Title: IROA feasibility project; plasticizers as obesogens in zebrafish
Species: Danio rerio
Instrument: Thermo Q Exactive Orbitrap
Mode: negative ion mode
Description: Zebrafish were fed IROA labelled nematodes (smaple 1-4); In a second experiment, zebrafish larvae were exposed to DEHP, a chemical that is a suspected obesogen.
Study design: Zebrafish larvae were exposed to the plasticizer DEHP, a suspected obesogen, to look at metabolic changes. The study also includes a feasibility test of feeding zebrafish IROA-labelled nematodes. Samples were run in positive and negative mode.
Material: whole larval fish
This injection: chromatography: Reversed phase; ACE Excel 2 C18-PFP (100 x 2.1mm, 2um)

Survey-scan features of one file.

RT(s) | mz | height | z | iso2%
166 | 279.038 | 2.1e5 | 1 | 36
167 | 333.056 | 4.8e5 | 1 | 4
168 | 90.992 | 2.9e5 | 1 | -
172 | 90.992 | 3.1e5 | 1 | -
175 | 88.983 | 2.7e5 | - | -
180 | 89.991 | 8.0e5 | - | -
181 | 90.992 | 3.2e5 | - | -
184 | 89.075 | 2.3e5 | - | -
184 | 88.983 | 2.5e5 | - | -
187 | 180.052 | 2.6e5 | - | -
188 | 89.075 | 2.0e5 | - | -
193 | 320.063 | 2.9e6 | 1 | 3
193 | 302.051 | 8.4e5 | 1 | 3
193 | 342.043 | 3.2e5 | 1 | 3
200 | 89.075 | 2.1e5 | - | -
205 | 180.066 | 1.8e6 | 1 | -
205 | 186.087 | 9.9e5 | 1 | -
205 | 248.054 | 3.1e5 | 1 | -
205 | 89.075 | 2.1e5 | - | -
216 | 180.052 | 3.6e5 | - | -
216 | 178.037 | 7.7e5 | 1 | -
218 | 89.991 | 8.3e5 | - | -
230 | 315.066 | 4.0e5 | 1 | -
234 | 89.075 | 2.2e5 | - | -
234 | 88.983 | 2.8e5 | - | -
247 | 88.983 | 2.9e5 | - | -
252 | 89.075 | 2.0e5 | - | -
252 | 90.992 | 3.2e5 | - | -
254 | 89.991 | 8.3e5 | - | -
255 | 89.991 | 7.7e5 | - | -
259 | 89.075 | 2.0e5 | - | -
261 | 90.992 | 3.3e5 | - | -
263 | 85.004 | 2.4e5 | - | -
272 | 89.991 | 8.4e5 | - | -
272 | 89.075 | 2.5e5 | - | -
272 | 88.899 | 2.1e5 | - | -
291 | 146.961 | 2.1e5 | - | -
291 | 90.992 | 3.3e5 | - | -
294 | 156.975 | 4.6e5 | - | -
295 | 89.075 | 2.0e5 | - | -
298 | 89.075 | 2.0e5 | - | -
301 | 90.992 | 3.3e5 | - | -
304 | 89.075 | 2.0e5 | - | -
304 | 306.926 | 6.3e5 | - | -
304 | 262.935 | 2.6e5 | 1 | -
304 | 228.959 | 2.5e5 | - | -
304 | 200.965 | 1.8e6 | 1 | -
305 | 110.970 | 1.1e6 | - | -
310 | 89.991 | 8.8e5 | - | -
311 | 88.987 | 3.7e7 | - | -
312 | 218.946 | 2.8e5 | - | -
315 | 90.992 | 3.4e5 | - | -
315 | 89.075 | 2.3e5 | - | -
317 | 88.983 | 2.7e5 | - | -
319 | 88.983 | 2.9e5 | - | -
322 | 252.074 | 1.6e6 | 1 | 1
323 | 342.070 | 5.4e5 | - | -
333 | 88.983 | 2.6e5 | - | -
337 | 90.992 | 3.1e5 | - | -
339 | 88.983 | 2.7e5 | - | -
346 | 88.983 | 2.5e5 | - | -
350 | 90.992 | 2.7e5 | - | -
351 | 85.004 | 5.1e5 | - | -
365 | 100.004 | 9.3e5 | - | -
366 | 335.060 | 6.9e5 | 1 | 1
366 | 72.992 | 5.5e5 | - | -
366 | 267.074 | 1.0e7 | 1 | 1
366 | 357.067 | 1.0e6 | 1 | 2
366 | 535.155 | 3.7e5 | 1 | 6
366 | 303.049 | 2.8e5 | 1 | 33
366 | 313.078 | 2.4e5 | 1 | -
366 | 135.030 | 2.1e5 | 1 | -
366 | 379.049 | 2.0e5 | 1 | -
373 | 85.004 | 6.1e5 | - | -
374 | 282.084 | 1.0e6 | 1 | 2
374 | 372.080 | 2.2e5 | 1 | -
375 | 130.014 | 3.6e5 | - | -
375 | 103.003 | 2.9e5 | - | -
376 | 238.079 | 3.0e5 | 1 | -
377 | 164.072 | 3.9e6 | 1 | -
377 | 170.092 | 1.9e6 | 1 | -
377 | 232.059 | 6.2e5 | 1 | -
386 | 501.131 | 2.8e5 | 1 | 6
387 | 173.045 | 2.1e5 | 1 | -
394 | 283.069 | 2.8e5 | 1 | -
397 | 218.104 | 6.6e5 | 1 | 2
397 | 84.008 | 3.3e5 | 1 | -
398 | 287.088 | 3.9e5 | 1 | 3
398 | 241.082 | 2.3e5 | 1 | -
401 | 88.003 | 7.8e5 | - | -
402 | 242.113 | 4.1e5 | - | -
405 | 143.071 | 2.4e5 | 1 | -
406 | 234.096 | 2.7e5 | 1 | -
407 | 242.113 | 5.5e5 | - | -
411 | 113.035 | 2.1e5 | - | -
416 | 234.062 | 4.2e5 | - | -
417 | 236.079 | 1.7e6 | - | -
417 | 238.095 | 3.9e5 | 1 | -
417 | 237.086 | 2.4e5 | - | -
420 | 294.084 | 1.3e6 | 1 | 2
